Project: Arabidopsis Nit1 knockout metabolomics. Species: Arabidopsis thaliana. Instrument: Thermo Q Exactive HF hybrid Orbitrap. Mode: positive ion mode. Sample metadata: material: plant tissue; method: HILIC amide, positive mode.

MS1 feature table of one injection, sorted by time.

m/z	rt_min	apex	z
138.1279	5.01	4.5e6	-
478.1242	5.01	3.9e6	1
218.1035	5.01	3.3e6	-
314.1815	5.01	1.1e6	-
302.1239	5.02	3.4e6	1
282.1554	5.02	8.9e5	-
105.1135	5.04	1.3e6	-
228.1234	5.04	9.4e5	-
137.0599	5.04	9.0e5	-
526.1928	5.04	8.9e5	-
399.2166	5.04	3.3e6	1
393.1349	5.04	3.0e6	1
355.1182	5.04	2.7e6	1
377.1609	5.04	2.4e6	-
571.2222	5.04	1.6e6	-
600.2294	5.04	1.6e6	1
129.1024	5.04	1.4e6	-
474.2339	5.04	1.3e6	-
591.1485	5.04	1.2e6	-
357.1740	5.04	9.5e5	-
219.0656	5.04	8.1e5	-
124.0871	5.05	1.1e6	-
111.0918	5.06	1.2e6	-
214.0778	5.06	7.9e5	-
144.9823	5.06	3.6e6	-
70.0653	5.06	2.5e6	-
113.1636	5.08	6.6e6	-
343.1195	5.08	2.4e6	1
175.1154	5.08	2.3e6	-
400.2368	5.08	1.5e6	1
70.0653	5.09	4.2e6	1
413.2320	5.09	8.3e5	-
131.0686	5.09	1.5e6	-
90.0551	5.09	7.7e5	-
364.1719	5.11	6.9e6	1
359.0938	5.11	5.2e6	-
433.1135	5.11	3.8e6	1
360.0872	5.11	2.1e6	-
449.1925	5.11	1.8e6	1
661.2434	5.11	1.1e6	1
287.0555	5.11	9.8e5	-
110.0602	5.11	9.4e5	-
501.2636	5.11	9.3e5	1
154.0725	5.11	8.1e5	-
140.0708	5.12	3.9e6	1
116.0707	5.12	3.9e6	1
176.1106	5.12	3.1e6	1
378.1875	5.12	2.4e6	1
639.2614	5.12	9.2e5	1
70.0653	5.12	4.5e6	-
124.1123	5.13	2.4e6	1
72.0809	5.13	1.2e6	-
163.1331	5.14	2.3e6	-
204.0877	5.14	2.1e6	1
481.1350	5.14	2.0e6	1
291.1819	5.14	1.4e6	1
464.1085	5.14	1.3e6	1
249.1160	5.14	1.1e6	-
353.1715	5.14	8.0e5	-
141.0006	5.16	2.0e6	-
293.1170	5.17	3.9e6	1
162.0551	5.17	2.8e6	-
83.0605	5.17	1.1e6	-
301.1399	5.17	9.9e5	-
437.0787	5.18	1.0e6	-
102.1279	5.19	4.4e6	-
326.1238	5.19	1.2e6	1
506.1665	5.20	4.9e6	1
276.1269	5.20	1.1e6	1
182.0307	5.20	1.1e6	-
212.1131	5.20	8.9e5	-
525.3641	5.20	7.8e5	1
457.2074	5.20	2.7e6	1
191.1433	5.20	2.3e6	1
474.2340	5.20	1.2e6	1
284.1344	5.20	1.2e6	1
209.1540	5.21	1.7e6	1
133.1013	5.21	1.4e6	-
137.0963	5.21	8.1e5	-
213.0366	5.22	3.8e6	-
309.0941	5.22	8.3e5	-
73.0649	5.23	2.0e6	-
162.0551	5.23	6.6e6	1
162.0948	5.23	1.8e6	-
252.0904	5.23	8.4e5	-
341.1348	5.23	8.3e5	-
308.1344	5.24	4.5e6	1
520.3405	5.24	4.1e6	1
117.0575	5.24	3.9e6	-
289.0922	5.24	3.3e6	1
127.0391	5.24	2.5e6	1
166.0726	5.24	1.6e6	-
145.0497	5.24	1.5e6	-
85.0286	5.24	1.5e6	-
97.0286	5.24	8.4e5	-
324.1083	5.24	8.0e5	-
118.0653	5.26	2.3e6	-
177.0483	5.27	4.4e6	1
558.1912	5.27	4.1e6	1
513.1338	5.27	3.7e6	1
